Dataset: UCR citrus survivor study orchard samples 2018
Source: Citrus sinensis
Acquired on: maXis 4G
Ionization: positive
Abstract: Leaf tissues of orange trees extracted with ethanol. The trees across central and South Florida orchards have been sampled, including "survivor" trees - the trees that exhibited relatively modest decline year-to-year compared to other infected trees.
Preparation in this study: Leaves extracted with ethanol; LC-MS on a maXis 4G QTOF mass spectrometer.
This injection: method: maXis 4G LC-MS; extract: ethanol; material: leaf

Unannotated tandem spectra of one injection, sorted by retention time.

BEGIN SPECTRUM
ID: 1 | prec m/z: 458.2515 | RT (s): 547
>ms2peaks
458.247 = 8
456.258 = 5
455.247 = 7
439.359 = 3
437.341 = 3
411.360 = 4
379.200 = 3
287.056 = 3
252.173 = 3
249.185 = 3
230.090 = 14
229.086 = 100
218.124 = 4
217.121 = 41
213.165 = 4
203.182 = 4
201.054 = 2
191.175 = 2
187.043 = 7
175.149 = 2
175.038 = 12
161.131 = 4
160.083 = 3
159.044 = 5
147.117 = 4
135.116 = 3
133.101 = 3
110.018 = 2
END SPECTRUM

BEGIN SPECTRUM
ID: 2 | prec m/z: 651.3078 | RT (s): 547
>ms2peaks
651.308 = 100
606.265 = 16
605.264 = 28
421.146 = 10
420.142 = 18
412.250 = 6
386.126 = 5
341.121 = 14
340.119 = 56
339.107 = 16
338.102 = 79
325.095 = 10
324.123 = 6
311.111 = 9
310.107 = 38
310.071 = 18
282.188 = 16
268.169 = 24
266.164 = 7
265.084 = 12
251.065 = 6
250.115 = 5
212.109 = 7
203.068 = 8
200.103 = 7
198.129 = 9
180.079 = 6
163.151 = 5
END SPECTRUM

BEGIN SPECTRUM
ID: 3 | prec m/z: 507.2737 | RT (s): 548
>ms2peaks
507.275 = 100
505.343 = 15
504.829 = 67
504.327 = 62
327.127 = 21
311.135 = 11
307.096 = 12
281.079 = 30
271.060 = 34
269.084 = 11
266.087 = 15
265.085 = 18
259.097 = 18
257.081 = 12
255.063 = 12
252.068 = 14
251.070 = 23
243.066 = 30
229.047 = 15
227.037 = 24
215.035 = 16
203.035 = 44
181.089 = 14
175.042 = 13
173.061 = 16
161.134 = 23
119.088 = 21
81.071 = 11
END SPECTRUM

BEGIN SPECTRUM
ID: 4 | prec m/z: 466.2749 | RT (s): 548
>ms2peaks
466.276 = 86
464.270 = 7
447.285 = 8
427.186 = 6
394.182 = 10
392.169 = 7
340.284 = 13
339.292 = 28
330.149 = 8
316.205 = 26
261.156 = 6
251.162 = 12
250.158 = 100
235.134 = 15
234.125 = 17
229.083 = 8
228.055 = 6
220.111 = 7
219.103 = 7
209.088 = 7
205.087 = 8
195.096 = 7
189.057 = 8
183.042 = 33
181.090 = 9
155.011 = 7
83.085 = 8
81.071 = 6
END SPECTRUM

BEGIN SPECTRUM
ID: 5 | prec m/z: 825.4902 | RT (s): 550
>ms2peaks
447.297 = 3
446.297 = 27
445.292 = 100
443.221 = 1
404.189 = 1
403.188 = 5
399.253 = 1
381.202 = 1
345.233 = 3
344.228 = 19
343.224 = 96
335.127 = 6
334.118 = 3
314.148 = 1
313.143 = 3
201.162 = 1
199.094 = 1
182.086 = 7
181.083 = 73
END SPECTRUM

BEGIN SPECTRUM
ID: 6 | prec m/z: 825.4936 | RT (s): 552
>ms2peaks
595.398 = 1
522.205 = 1
488.193 = 1
449.229 = 1
447.302 = 3
446.297 = 28
445.294 = 100
445.200 = 1
443.215 = 1
405.190 = 1
404.195 = 2
403.191 = 7
350.133 = 1
345.231 = 2
344.229 = 12
343.225 = 63
341.122 = 1
336.132 = 1
335.127 = 4
334.120 = 1
313.144 = 4
183.089 = 1
182.089 = 4
181.084 = 49
END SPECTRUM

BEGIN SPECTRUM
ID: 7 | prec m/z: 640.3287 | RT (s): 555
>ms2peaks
640.330 = 56
596.398 = 7
440.245 = 5
398.266 = 3
397.258 = 22
396.255 = 89
328.190 = 10
245.083 = 2
234.113 = 11
206.156 = 4
205.076 = 2
204.074 = 8
203.071 = 74
187.039 = 7
176.042 = 3
175.039 = 14
167.053 = 9
166.049 = 100
163.150 = 3
161.132 = 5
151.060 = 2
150.054 = 13
135.120 = 3
122.060 = 3
121.102 = 5
121.028 = 20
119.088 = 4
105.071 = 3
END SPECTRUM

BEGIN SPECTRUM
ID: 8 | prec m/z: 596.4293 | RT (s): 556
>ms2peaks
596.427 = 100
538.393 = 9
537.395 = 16
493.333 = 12
483.348 = 9
439.331 = 4
387.109 = 4
381.283 = 4
363.265 = 5
351.182 = 4
338.101 = 16
319.242 = 8
317.207 = 7
310.108 = 12
251.091 = 5
245.081 = 8
222.090 = 4
203.070 = 13
199.105 = 4
174.138 = 4
161.131 = 4
159.118 = 7
145.102 = 7
135.116 = 5
133.100 = 9
123.116 = 4
100.075 = 6
83.049 = 13
END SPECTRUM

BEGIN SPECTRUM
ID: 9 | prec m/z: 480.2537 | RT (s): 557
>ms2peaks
480.254 = 28
478.233 = 3
425.192 = 9
424.192 = 24
368.126 = 3
363.267 = 3
356.128 = 3
354.309 = 11
353.306 = 31
318.224 = 4
269.075 = 8
253.179 = 23
252.175 = 100
252.074 = 4
251.068 = 26
250.159 = 10
234.127 = 3
213.056 = 4
197.117 = 10
196.112 = 44
194.096 = 4
184.113 = 7
183.106 = 3
183.044 = 5
182.096 = 9
181.089 = 20
180.082 = 4
168.080 = 9
END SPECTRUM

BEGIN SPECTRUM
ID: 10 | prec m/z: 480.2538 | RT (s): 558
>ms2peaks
480.256 = 21
425.197 = 9
424.192 = 30
368.130 = 4
356.132 = 2
354.310 = 10
353.307 = 32
318.223 = 5
269.080 = 3
254.185 = 3
253.178 = 20
252.175 = 100
252.073 = 3
251.069 = 20
250.161 = 2
237.156 = 3
213.052 = 4
201.053 = 4
197.118 = 9
196.112 = 36
195.105 = 2
184.112 = 6
183.104 = 4
182.095 = 9
181.088 = 14
180.081 = 5
168.080 = 4
167.076 = 2
END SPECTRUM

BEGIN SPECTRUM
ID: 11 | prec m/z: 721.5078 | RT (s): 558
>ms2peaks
721.509 = 100
598.485 = 2
577.312 = 2
575.513 = 2
542.403 = 2
541.390 = 4
480.349 = 2
471.254 = 2
403.185 = 6
346.243 = 3
345.245 = 8
335.253 = 2
335.121 = 3
283.092 = 2
281.175 = 2
267.060 = 2
265.085 = 4
229.080 = 3
225.016 = 2
189.053 = 3
173.019 = 2
171.116 = 2
161.136 = 2
148.997 = 3
147.118 = 2
143.087 = 2
125.059 = 2
98.984 = 2
END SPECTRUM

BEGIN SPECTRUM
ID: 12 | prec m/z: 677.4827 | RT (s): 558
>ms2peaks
677.480 = 100
675.530 = 1
675.309 = 1
675.297 = 1
667.235 = 1
606.226 = 1
577.120 = 1
549.476 = 1
469.178 = 1
437.227 = 1
436.210 = 2
435.216 = 3
423.320 = 1
404.200 = 1
365.142 = 1
350.146 = 1
324.104 = 1
265.083 = 1
241.085 = 1
229.089 = 1
227.041 = 1
222.134 = 1
211.154 = 1
203.071 = 1
199.000 = 1
177.046 = 1
175.039 = 1
107.081 = 1
END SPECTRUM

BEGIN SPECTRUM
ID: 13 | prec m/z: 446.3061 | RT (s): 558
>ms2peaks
446.306 = 70
444.220 = 30
443.218 = 13
431.254 = 13
429.293 = 18
428.296 = 49
404.202 = 18
403.188 = 100
386.251 = 19
359.260 = 23
358.256 = 63
343.233 = 19
342.207 = 14
335.124 = 62
334.118 = 60
288.092 = 17
250.174 = 12
248.142 = 12
229.087 = 15
222.125 = 14
208.111 = 16
204.085 = 17
196.106 = 19
189.095 = 13
181.085 = 15
149.133 = 17
145.102 = 23
129.072 = 15
END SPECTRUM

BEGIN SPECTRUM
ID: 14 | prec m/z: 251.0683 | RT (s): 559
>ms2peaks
251.067 = 76
239.099 = 21
235.132 = 98
234.131 = 100
233.111 = 10
222.130 = 31
220.113 = 76
219.098 = 35
212.122 = 12
211.081 = 12
208.107 = 13
206.087 = 13
205.084 = 13
203.072 = 17
202.857 = 13
196.113 = 73
195.103 = 21
194.096 = 25
193.101 = 16
191.074 = 17
181.087 = 90
180.088 = 12
170.194 = 12
168.078 = 15
149.075 = 15
120.048 = 18
111.044 = 12
107.089 = 10
END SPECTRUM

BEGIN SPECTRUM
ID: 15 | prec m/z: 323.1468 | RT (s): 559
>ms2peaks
323.147 = 100
321.252 = 3
321.143 = 7
315.170 = 3
312.124 = 3
310.108 = 3
301.689 = 6
300.106 = 5
297.116 = 4
294.077 = 6
285.115 = 4
283.105 = 3
282.083 = 6
281.080 = 15
280.143 = 3
277.218 = 3
263.120 = 3
255.067 = 4
241.049 = 3
231.210 = 3
203.176 = 3
182.973 = 3
182.071 = 4
181.098 = 3
169.065 = 3
159.118 = 3
141.022 = 3
115.079 = 4
END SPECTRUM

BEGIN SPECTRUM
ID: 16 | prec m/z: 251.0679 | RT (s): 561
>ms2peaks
251.070 = 22
237.164 = 10
236.138 = 8
235.136 = 5
234.126 = 17
222.126 = 5
220.112 = 10
218.128 = 15
217.080 = 5
209.127 = 6
206.090 = 7
205.090 = 6
204.103 = 5
202.176 = 7
196.111 = 100
195.104 = 18
194.095 = 8
184.114 = 6
183.106 = 6
182.093 = 21
181.088 = 70
180.078 = 22
168.088 = 8
167.072 = 5
153.911 = 5
130.962 = 5
128.984 = 12
110.973 = 5
END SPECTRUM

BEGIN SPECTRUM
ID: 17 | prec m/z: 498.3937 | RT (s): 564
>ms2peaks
498.398 = 100
496.316 = 12
496.253 = 17
485.246 = 22
440.185 = 15
393.278 = 8
353.305 = 21
324.121 = 43
314.147 = 28
313.144 = 97
294.077 = 13
285.159 = 9
271.095 = 16
268.060 = 9
267.092 = 13
266.068 = 8
259.099 = 12
257.082 = 18
245.195 = 10
229.051 = 10
225.167 = 11
203.064 = 9
201.171 = 9
192.080 = 8
184.109 = 15
161.130 = 15
133.101 = 9
119.046 = 8
END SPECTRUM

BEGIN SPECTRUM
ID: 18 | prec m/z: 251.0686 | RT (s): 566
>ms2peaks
251.068 = 85
249.132 = 12
244.261 = 11
236.146 = 16
234.126 = 15
227.135 = 13
222.132 = 12
220.111 = 19
218.131 = 27
218.095 = 11
213.112 = 12
209.121 = 13
208.111 = 13
205.087 = 18
197.116 = 14
196.113 = 100
195.063 = 18
193.092 = 15
184.104 = 13
183.107 = 33
181.086 = 82
180.081 = 42
179.067 = 16
168.082 = 22
123.043 = 12
116.974 = 16
113.129 = 14
113.061 = 15
END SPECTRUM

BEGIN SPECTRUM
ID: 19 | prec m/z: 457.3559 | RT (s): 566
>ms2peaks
457.351 = 100
455.360 = 2
441.372 = 1
440.351 = 2
439.354 = 8
438.341 = 1
437.341 = 3
421.345 = 2
337.208 = 2
313.254 = 7
295.242 = 3
245.193 = 3
230.089 = 4
229.197 = 2
229.086 = 28
217.195 = 1
201.166 = 1
187.151 = 2
187.038 = 1
185.131 = 2
175.038 = 2
171.118 = 1
159.116 = 2
145.104 = 1
135.121 = 2
125.097 = 1
119.083 = 1
83.050 = 3
END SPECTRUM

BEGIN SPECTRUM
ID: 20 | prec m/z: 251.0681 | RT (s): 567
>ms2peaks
251.068 = 83
235.134 = 14
234.129 = 30
227.130 = 11
222.091 = 6
220.110 = 10
210.135 = 8
209.120 = 15
209.071 = 12
208.116 = 9
207.105 = 14
205.087 = 12
196.111 = 100
195.112 = 10
189.068 = 6
183.102 = 8
182.094 = 9
181.088 = 64
180.082 = 40
173.043 = 18
168.081 = 16
165.069 = 8
156.080 = 9
155.087 = 20
154.063 = 8
145.094 = 6
115.077 = 11
85.015 = 10
END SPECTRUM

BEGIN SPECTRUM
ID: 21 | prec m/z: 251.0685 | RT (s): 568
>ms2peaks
251.068 = 100
243.033 = 8
235.138 = 8
234.124 = 8
215.107 = 10
211.070 = 9
209.124 = 6
206.096 = 5
198.103 = 5
196.114 = 31
195.061 = 7
194.096 = 15
193.078 = 7
183.099 = 12
182.095 = 29
181.085 = 29
180.081 = 56
179.081 = 7
178.065 = 8
168.061 = 3
168.026 = 6
123.011 = 7
82.071 = 8
81.069 = 5
END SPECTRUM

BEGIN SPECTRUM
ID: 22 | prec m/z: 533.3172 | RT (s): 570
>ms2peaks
533.325 = 2
446.257 = 1
445.266 = 4
363.188 = 1
252.165 = 1
251.162 = 20
250.160 = 100
236.140 = 3
235.135 = 15
234.128 = 17
221.116 = 3
220.113 = 12
218.097 = 1
208.110 = 1
207.109 = 1
206.095 = 1
204.078 = 1
194.095 = 1
168.082 = 2
END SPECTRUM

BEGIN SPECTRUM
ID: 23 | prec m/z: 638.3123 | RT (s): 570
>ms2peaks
638.313 = 59
636.332 = 6
406.246 = 5
395.240 = 42
394.240 = 100
267.161 = 7
266.155 = 18
245.080 = 11
233.102 = 9
232.097 = 61
217.110 = 5
216.099 = 8
204.073 = 14
203.071 = 82
196.112 = 13
189.054 = 8
187.077 = 23
187.040 = 17
182.095 = 10
181.090 = 15
180.087 = 5
175.039 = 21
162.137 = 5
161.130 = 8
161.094 = 9
135.120 = 8
121.026 = 10
119.084 = 10
END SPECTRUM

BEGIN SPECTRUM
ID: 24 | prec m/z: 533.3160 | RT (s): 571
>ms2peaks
445.259 = 2
354.135 = 1
251.162 = 21
250.160 = 100
248.142 = 3
236.138 = 2
235.134 = 16
234.127 = 17
233.117 = 1
221.119 = 2
220.112 = 9
219.103 = 1
207.102 = 1
206.098 = 2
205.084 = 2
196.107 = 1
194.097 = 1
182.096 = 1
170.095 = 1
168.082 = 1
END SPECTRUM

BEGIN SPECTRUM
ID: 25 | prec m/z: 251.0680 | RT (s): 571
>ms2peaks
251.068 = 100
249.095 = 10
235.135 = 18
234.126 = 53
221.114 = 22
220.116 = 27
219.012 = 10
218.091 = 9
213.940 = 6
209.117 = 10
206.096 = 20
205.087 = 7
204.079 = 8
195.064 = 13
193.136 = 10
188.140 = 7
185.786 = 7
182.042 = 7
180.092 = 6
179.070 = 14
178.085 = 11
168.075 = 8
165.070 = 10
152.059 = 8
144.083 = 5
138.056 = 12
113.057 = 11
83.048 = 8
END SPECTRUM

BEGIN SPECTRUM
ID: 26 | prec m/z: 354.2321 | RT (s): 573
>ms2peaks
354.232 = 100
345.225 = 3
339.149 = 4
335.258 = 3
332.744 = 2
331.306 = 4
322.210 = 4
317.244 = 3
313.044 = 5
302.786 = 3
299.235 = 3
295.124 = 2
289.247 = 3
262.914 = 2
253.120 = 3
214.122 = 11
205.121 = 7
196.112 = 9
187.108 = 3
182.114 = 7
173.127 = 3
128.986 = 3
110.976 = 4
109.102 = 4
97.099 = 4
95.086 = 5
82.983 = 3
81.070 = 6
END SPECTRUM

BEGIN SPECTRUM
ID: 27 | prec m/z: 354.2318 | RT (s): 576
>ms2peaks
354.232 = 100
349.206 = 6
349.055 = 11
336.272 = 5
335.261 = 7
331.311 = 5
321.208 = 8
261.116 = 5
259.134 = 5
213.053 = 5
205.117 = 11
203.132 = 5
198.109 = 5
196.105 = 13
191.123 = 5
187.107 = 10
182.120 = 6
177.122 = 7
174.117 = 7
174.096 = 5
165.110 = 5
163.072 = 7
131.086 = 8
124.989 = 5
109.103 = 6
93.070 = 6
82.982 = 5
81.067 = 6
END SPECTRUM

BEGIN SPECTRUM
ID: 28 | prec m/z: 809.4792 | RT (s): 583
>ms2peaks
428.229 = 25
427.225 = 100
407.251 = 5
406.245 = 32
405.244 = 92
404.191 = 17
403.188 = 64
309.148 = 5
295.133 = 6
283.135 = 7
282.119 = 4
281.117 = 5
269.119 = 16
256.106 = 8
255.101 = 44
243.102 = 12
229.087 = 9
203.072 = 16
199.040 = 7
190.058 = 5
189.055 = 75
187.038 = 5
163.149 = 12
159.045 = 5
149.132 = 5
135.118 = 4
131.049 = 7
95.084 = 6
END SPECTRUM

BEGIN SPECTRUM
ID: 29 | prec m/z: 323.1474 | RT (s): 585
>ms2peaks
323.146 = 100
321.215 = 3
321.170 = 5
306.105 = 3
300.188 = 4
299.091 = 4
297.113 = 6
281.077 = 21
279.046 = 3
271.104 = 4
269.079 = 3
255.068 = 3
241.053 = 11
239.071 = 9
236.166 = 3
235.174 = 6
217.056 = 4
199.945 = 3
198.126 = 3
194.085 = 3
193.082 = 4
184.052 = 3
175.147 = 3
174.990 = 4
170.999 = 3
160.119 = 3
145.101 = 3
143.134 = 4
END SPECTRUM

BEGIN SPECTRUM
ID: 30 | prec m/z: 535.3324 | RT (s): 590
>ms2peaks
535.329 = 3
532.304 = 2
477.329 = 2
447.281 = 3
313.138 = 1
266.157 = 1
257.081 = 1
254.181 = 3
253.178 = 26
252.176 = 100
237.149 = 2
236.140 = 1
222.129 = 2
197.114 = 3
196.112 = 19
195.105 = 2
184.113 = 4
182.094 = 2
181.089 = 12
180.080 = 3
168.079 = 2
155.087 = 1
END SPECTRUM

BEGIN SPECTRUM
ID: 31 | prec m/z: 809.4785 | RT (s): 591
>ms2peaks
807.492 = 28
806.509 = 25
806.363 = 27
805.506 = 26
588.361 = 25
578.814 = 40
490.221 = 27
483.380 = 28
428.228 = 23
427.227 = 91
403.185 = 46
364.288 = 29
347.258 = 81
281.124 = 28
280.968 = 26
269.117 = 75
267.990 = 23
265.089 = 33
256.107 = 39
255.103 = 72
203.184 = 35
203.071 = 94
189.055 = 100
173.130 = 22
165.128 = 23
163.148 = 74
149.133 = 23
85.030 = 23
END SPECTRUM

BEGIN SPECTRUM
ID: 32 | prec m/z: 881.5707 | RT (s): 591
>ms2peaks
879.393 = 2
877.521 = 2
717.868 = 2
591.263 = 2
575.316 = 2
570.773 = 2
519.258 = 2
496.130 = 2
480.353 = 3
479.375 = 2
479.339 = 3
477.336 = 13
441.134 = 3
429.231 = 3
428.229 = 35
428.161 = 2
427.225 = 100
370.175 = 2
332.166 = 2
309.153 = 2
293.230 = 2
275.206 = 2
265.079 = 4
227.034 = 2
217.119 = 3
189.053 = 2
181.096 = 2
163.144 = 3
END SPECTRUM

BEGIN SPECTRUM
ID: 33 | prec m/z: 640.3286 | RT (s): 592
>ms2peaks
640.329 = 51
638.309 = 13
637.303 = 24
581.240 = 13
525.184 = 5
469.114 = 4
397.259 = 27
396.254 = 100
394.092 = 4
393.085 = 6
337.024 = 8
328.190 = 13
245.080 = 3
204.072 = 13
203.070 = 71
189.054 = 6
187.039 = 7
175.039 = 18
167.051 = 5
166.050 = 67
163.150 = 5
161.131 = 8
150.054 = 11
147.118 = 3
121.028 = 58
119.086 = 4
107.086 = 4
81.069 = 5
END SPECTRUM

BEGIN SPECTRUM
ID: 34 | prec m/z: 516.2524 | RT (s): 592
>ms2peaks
516.254 = 100
514.247 = 2
483.334 = 3
478.332 = 5
477.331 = 22
422.167 = 2
415.726 = 2
379.703 = 2
312.149 = 2
274.070 = 3
265.090 = 2
263.996 = 2
259.096 = 4
257.724 = 2
250.158 = 2
243.172 = 2
243.131 = 2
236.092 = 2
230.997 = 2
229.102 = 2
214.041 = 2
212.045 = 2
197.087 = 2
196.113 = 2
195.095 = 2
180.076 = 2
97.065 = 2
85.101 = 3
END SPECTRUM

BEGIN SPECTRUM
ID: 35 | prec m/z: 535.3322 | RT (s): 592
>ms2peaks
533.323 = 10
532.301 = 6
478.344 = 8
477.326 = 12
477.278 = 5
444.256 = 9
382.134 = 6
344.130 = 6
313.141 = 11
297.693 = 5
284.056 = 6
281.090 = 15
281.054 = 7
273.059 = 5
262.161 = 8
254.188 = 8
253.177 = 16
252.176 = 100
250.161 = 16
234.125 = 7
223.120 = 8
222.127 = 7
196.112 = 18
187.043 = 5
181.092 = 10
100.028 = 7
81.070 = 9
80.054 = 6
END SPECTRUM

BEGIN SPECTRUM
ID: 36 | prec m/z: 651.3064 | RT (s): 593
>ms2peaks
651.307 = 100
649.298 = 6
648.471 = 9
427.222 = 12
421.152 = 5
420.147 = 18
392.148 = 6
391.099 = 7
390.097 = 11
364.115 = 7
341.121 = 6
340.116 = 32
339.108 = 11
338.101 = 27
336.084 = 5
325.094 = 6
324.120 = 5
324.087 = 10
310.109 = 19
310.072 = 14
298.104 = 5
284.055 = 15
282.187 = 8
268.172 = 8
266.155 = 4
211.102 = 5
198.129 = 7
182.099 = 5
END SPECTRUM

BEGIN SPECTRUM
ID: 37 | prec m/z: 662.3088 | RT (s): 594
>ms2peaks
662.309 = 100
660.424 = 6
660.300 = 6
659.290 = 11
502.173 = 3
501.172 = 11
500.168 = 29
484.172 = 2
433.109 = 3
432.107 = 4
425.262 = 2
424.250 = 12
345.242 = 7
267.066 = 3
265.085 = 2
262.107 = 4
251.068 = 4
246.147 = 4
229.139 = 4
228.136 = 37
217.086 = 7
212.007 = 5
199.000 = 4
191.110 = 2
189.055 = 3
188.035 = 5
161.129 = 3
121.028 = 4
END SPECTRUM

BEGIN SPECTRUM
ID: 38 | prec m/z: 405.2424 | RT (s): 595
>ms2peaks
405.242 = 31
403.282 = 100
403.228 = 5
403.174 = 7
349.176 = 6
335.123 = 7
324.164 = 6
323.169 = 12
295.136 = 13
283.136 = 6
281.114 = 8
279.100 = 7
269.117 = 41
256.104 = 13
255.101 = 65
250.179 = 7
243.103 = 28
203.071 = 19
201.062 = 5
199.038 = 11
190.058 = 9
189.053 = 92
175.041 = 15
163.147 = 10
159.045 = 17
149.133 = 7
131.048 = 9
119.084 = 7
END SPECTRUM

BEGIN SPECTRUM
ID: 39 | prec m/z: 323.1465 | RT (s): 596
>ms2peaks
323.147 = 100
321.150 = 6
299.092 = 5
297.118 = 6
295.083 = 4
294.074 = 10
290.077 = 4
283.151 = 4
282.272 = 4
282.081 = 10
281.080 = 24
271.191 = 3
271.083 = 4
259.095 = 4
255.064 = 6
239.071 = 9
237.029 = 4
229.089 = 8
215.076 = 4
211.073 = 4
210.078 = 4
203.035 = 4
175.157 = 4
165.072 = 3
155.083 = 3
135.045 = 5
134.063 = 4
128.951 = 4
END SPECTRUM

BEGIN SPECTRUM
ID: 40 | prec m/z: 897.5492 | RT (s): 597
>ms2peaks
520.268 = 1
519.266 = 3
518.260 = 16
517.256 = 55
514.236 = 2
416.193 = 1
415.192 = 3
405.285 = 4
404.286 = 27
403.283 = 100
END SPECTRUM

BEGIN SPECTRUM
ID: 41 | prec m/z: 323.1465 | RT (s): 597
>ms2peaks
323.146 = 100
321.334 = 4
321.251 = 5
309.685 = 7
304.318 = 4
298.157 = 4
297.110 = 6
294.075 = 7
282.084 = 11
281.080 = 15
255.060 = 4
241.052 = 10
235.076 = 4
233.106 = 4
229.084 = 9
227.071 = 4
227.029 = 4
220.091 = 4
219.175 = 7
219.129 = 5
213.063 = 5
205.040 = 5
204.102 = 4
185.063 = 5
182.075 = 5
179.058 = 5
178.055 = 5
107.052 = 6
END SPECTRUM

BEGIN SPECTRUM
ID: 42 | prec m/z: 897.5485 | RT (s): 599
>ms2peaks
893.488 = 3
553.232 = 3
533.104 = 3
519.265 = 4
518.264 = 22
517.257 = 42
517.146 = 2
514.298 = 3
513.281 = 3
440.838 = 3
418.236 = 4
415.184 = 4
405.287 = 4
404.290 = 22
403.345 = 3
403.283 = 100
403.170 = 3
345.196 = 3
321.085 = 3
294.079 = 2
261.258 = 2
244.104 = 3
243.067 = 3
242.982 = 2
217.126 = 4
189.056 = 3
163.145 = 3
127.044 = 3
END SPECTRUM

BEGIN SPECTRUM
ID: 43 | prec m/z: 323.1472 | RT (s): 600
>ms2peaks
323.149 = 100
321.132 = 5
297.114 = 7
285.231 = 6
283.263 = 8
281.085 = 19
265.258 = 7
262.993 = 5
255.065 = 13
253.089 = 7
253.070 = 5
241.055 = 9
235.131 = 7
229.084 = 5
219.173 = 6
218.062 = 6
214.085 = 5
208.087 = 6
193.083 = 5
192.866 = 5
177.089 = 6
175.040 = 5
167.144 = 5
155.082 = 8
126.097 = 5
123.079 = 5
112.071 = 6
95.084 = 6
END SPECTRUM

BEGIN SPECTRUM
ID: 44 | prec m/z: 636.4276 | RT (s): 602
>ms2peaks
636.425 = 8
618.419 = 4
560.386 = 5
311.146 = 4
285.168 = 6
284.166 = 39
267.158 = 17
266.156 = 100
249.147 = 4
248.145 = 17
238.159 = 30
236.143 = 6
233.123 = 5
226.122 = 10
224.108 = 20
223.135 = 4
212.109 = 4
197.116 = 16
196.113 = 91
195.105 = 5
194.098 = 9
184.114 = 11
183.101 = 5
182.095 = 11
181.088 = 73
180.080 = 11
168.082 = 15
130.065 = 5
END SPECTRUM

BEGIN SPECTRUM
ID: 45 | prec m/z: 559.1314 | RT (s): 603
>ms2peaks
559.130 = 100
557.305 = 3
556.301 = 2
556.215 = 1
515.141 = 1
378.188 = 1
374.102 = 2
373.098 = 3
372.108 = 2
371.098 = 1
357.064 = 2
355.071 = 1
305.246 = 1
299.057 = 2
298.073 = 1
286.005 = 1
283.049 = 3
281.060 = 1
245.078 = 1
225.066 = 2
225.042 = 1
207.034 = 2
192.039 = 1
185.110 = 1
172.997 = 1
155.094 = 1
144.077 = 1
125.130 = 1
END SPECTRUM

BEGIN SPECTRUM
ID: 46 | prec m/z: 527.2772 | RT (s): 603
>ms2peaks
527.276 = 100
525.260 = 2
524.281 = 2
511.297 = 2
453.123 = 2
427.216 = 2
426.211 = 8
425.207 = 11
415.043 = 3
413.188 = 2
400.163 = 2
343.991 = 2
323.180 = 3
313.215 = 2
299.092 = 3
295.161 = 2
285.137 = 2
281.153 = 2
270.124 = 2
267.097 = 2
229.089 = 4
223.114 = 2
200.044 = 3
189.053 = 13
161.127 = 3
133.103 = 2
81.070 = 2
80.944 = 2
END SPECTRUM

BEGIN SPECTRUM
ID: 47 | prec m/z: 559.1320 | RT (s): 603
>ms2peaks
559.133 = 100
557.379 = 1
557.322 = 1
557.300 = 1
374.101 = 1
373.101 = 3
372.102 = 1
371.107 = 1
357.066 = 3
355.070 = 1
313.137 = 1
301.066 = 1
297.090 = 1
288.017 = 1
287.011 = 1
281.044 = 1
268.002 = 1
267.000 = 1
261.182 = 1
252.175 = 1
235.130 = 1
227.037 = 1
226.043 = 1
225.061 = 2
223.066 = 2
END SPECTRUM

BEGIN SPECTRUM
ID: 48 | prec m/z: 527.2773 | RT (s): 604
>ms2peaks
527.277 = 100
525.393 = 3
484.763 = 2
426.209 = 6
425.261 = 3
425.212 = 13
378.008 = 2
349.290 = 2
343.197 = 2
323.135 = 2
295.130 = 2
291.159 = 2
277.089 = 3
266.086 = 3
227.036 = 3
204.072 = 2
203.072 = 3
197.074 = 2
189.054 = 6
181.083 = 2
173.098 = 2
161.131 = 10
159.116 = 2
148.126 = 2
133.097 = 2
131.044 = 3
117.871 = 2
95.090 = 2
END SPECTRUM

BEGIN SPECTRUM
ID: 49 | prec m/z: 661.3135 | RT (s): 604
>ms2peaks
661.315 = 100
659.411 = 3
659.320 = 5
658.406 = 6
657.454 = 4
499.157 = 2
498.149 = 3
427.213 = 2
421.229 = 6
420.227 = 25
419.220 = 99
417.210 = 4
374.081 = 2
353.160 = 2
352.163 = 10
351.159 = 39
343.230 = 2
323.165 = 2
265.079 = 6
258.087 = 2
243.166 = 3
228.139 = 2
187.111 = 2
185.927 = 2
175.106 = 4
149.131 = 2
133.097 = 2
121.031 = 2
END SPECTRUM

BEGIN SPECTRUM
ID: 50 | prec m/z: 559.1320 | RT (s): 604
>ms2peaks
559.132 = 100
557.439 = 1
557.379 = 1
557.327 = 1
557.243 = 1
556.276 = 1
374.103 = 1
373.099 = 3
372.108 = 1
371.111 = 1
357.069 = 1
355.071 = 1
302.057 = 1
300.062 = 1
285.010 = 1
237.104 = 1
227.041 = 1
226.045 = 1
225.063 = 2
224.059 = 1
209.029 = 1
207.037 = 1
191.001 = 1
END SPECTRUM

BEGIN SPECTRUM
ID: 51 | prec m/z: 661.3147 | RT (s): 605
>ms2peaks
661.315 = 100
659.300 = 5
659.247 = 1
658.434 = 1
593.247 = 2
499.154 = 1
421.231 = 3
420.225 = 20
419.221 = 71
417.200 = 3
387.187 = 1
353.168 = 1
352.160 = 6
351.324 = 1
351.156 = 32
294.116 = 1
291.104 = 1
266.163 = 1
266.086 = 1
265.084 = 8
259.165 = 1
259.094 = 1
254.084 = 1
228.139 = 1
217.118 = 1
199.114 = 1
196.111 = 1
181.090 = 1
END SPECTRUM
